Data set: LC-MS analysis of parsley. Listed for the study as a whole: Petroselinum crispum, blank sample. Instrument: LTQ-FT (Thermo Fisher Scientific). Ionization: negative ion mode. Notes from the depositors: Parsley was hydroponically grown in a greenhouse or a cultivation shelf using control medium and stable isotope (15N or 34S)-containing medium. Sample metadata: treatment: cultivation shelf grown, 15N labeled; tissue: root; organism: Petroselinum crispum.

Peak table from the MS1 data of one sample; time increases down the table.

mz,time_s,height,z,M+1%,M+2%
605.193,831,1.6e5,1,16,6
325.041,831,1.0e5,-,-,-
1123.343,831,9.1e4,-,-,-
961.289,831,7.9e4,-,-,-
768.238,831,7.8e4,-,-,-
619.172,833,6.6e5,1,22,4
439.099,833,4.8e5,1,14,-
309.046,833,2.6e5,1,7,-
527.141,833,2.4e5,1,18,-
263.067,833,2.3e5,-,-,-
337.077,833,1.8e5,1,13,-
603.141,833,1.6e5,1,19,-
643.172,833,1.5e5,1,30,-
605.183,833,1.5e5,1,20,58
883.246,833,1.3e5,1,35,-
601.152,833,1.3e5,1,22,-
267.036,833,9.4e4,-,-,-
907.247,833,9.2e4,-,-,-
841.246,833,7.7e4,-,-,-
617.126,835,1.8e5,1,24,9
691.183,835,1.5e5,-,-,-
811.235,835,9.8e4,1,33,-
573.142,835,9.7e4,-,-,-
397.088,835,7.9e4,-,-,-
887.287,835,7.5e4,1,33,-
693.194,835,7.2e4,-,-,-
561.131,835,7.0e4,1,25,-
559.151,837,4.6e5,1,20,5
647.193,837,2.7e5,1,24,17
767.246,837,2.4e5,1,27,5
383.119,837,1.2e5,-,-,-
517.141,839,8.2e5,1,16,2
725.235,839,3.5e5,1,24,6
321.072,841,1.1e5,1,10,-
475.130,848,1.0e6,1,14,2
203.019,852,1.1e5,-,-,-
387.114,856,2.1e5,1,12,-
545.135,859,2.5e6,1,16,2
407.046,859,5.0e5,1,12,2
203.020,859,1.5e5,1,5,-
887.252,859,1.5e5,1,33,8
787.118,859,7.8e4,1,28,5
445.120,861,7.0e4,1,18,-
203.020,863,1.4e5,1,5,-
403.015,865,1.4e5,1,15,-
541.104,869,2.1e6,1,16,2
398.984,869,2.9e5,1,12,2
198.988,869,2.4e5,1,7,-
198.988,869,1.8e5,1,10,-
569.136,869,7.8e4,1,21,-
779.055,871,1.1e5,1,29,6
436.940,871,9.6e4,1,15,8
198.988,881,1.4e5,-,-,-
391.015,884,4.2e5,1,15,2
191.019,884,1.9e5,1,8,-
191.020,894,2.8e5,1,10,2
191.020,897,3.4e5,1,8,2
383.046,899,2.2e5,1,14,3
191.019,903,3.4e5,1,8,2
627.985,905,7.3e4,-,-,-
628.993,911,8.6e4,1,22,-
763.118,911,7.3e4,1,31,7
533.135,914,4.4e5,1,18,3
421.002,916,1.8e5,1,12,7
191.020,916,1.7e5,-,-,-
475.130,983,7.0e5,1,13,2
387.114,1010,2.3e5,1,12,2
471.148,1047,2.3e5,1,16,2
387.114,1149,2.0e5,-,-,-
385.135,1199,2.5e5,-,-,-
455.094,1206,1.9e5,1,12,-
501.094,1206,1.7e5,1,12,-
619.172,1206,1.4e5,-,-,-
811.199,1206,1.3e5,1,27,-
619.136,1209,1.5e5,1,18,-
191.019,1211,2.6e5,1,9,1
383.046,1211,2.5e5,1,12,3
191.020,1211,2.3e5,1,10,2
513.099,1211,1.2e5,1,22,-
627.984,1211,8.9e4,1,66,14
617.126,1241,1.7e5,1,18,8
469.156,1241,1.7e5,1,17,2
385.135,1245,1.5e6,1,11,1
339.130,1247,2.5e5,1,11,2
767.246,1255,1.4e5,1,29,9
723.255,1258,9.2e5,1,25,5
383.119,1258,5.0e5,1,12,2
513.159,1260,9.2e4,1,20,-
469.169,1266,3.0e6,1,15,1
337.127,1266,1.6e5,1,11,-
471.149,1268,1.2e5,1,17,-
253.093,1270,1.0e5,1,11,-
539.125,1277,6.3e5,1,18,2
457.156,1354,8.2e4,1,17,-
415.145,1420,2.1e5,1,14,2
487.166,1423,1.2e5,1,16,3
483.079,1479,2.5e5,1,14,7
541.097,1479,2.3e5,1,15,7
477.125,1479,1.1e5,1,19,2
817.261,1489,1.5e5,1,31,10
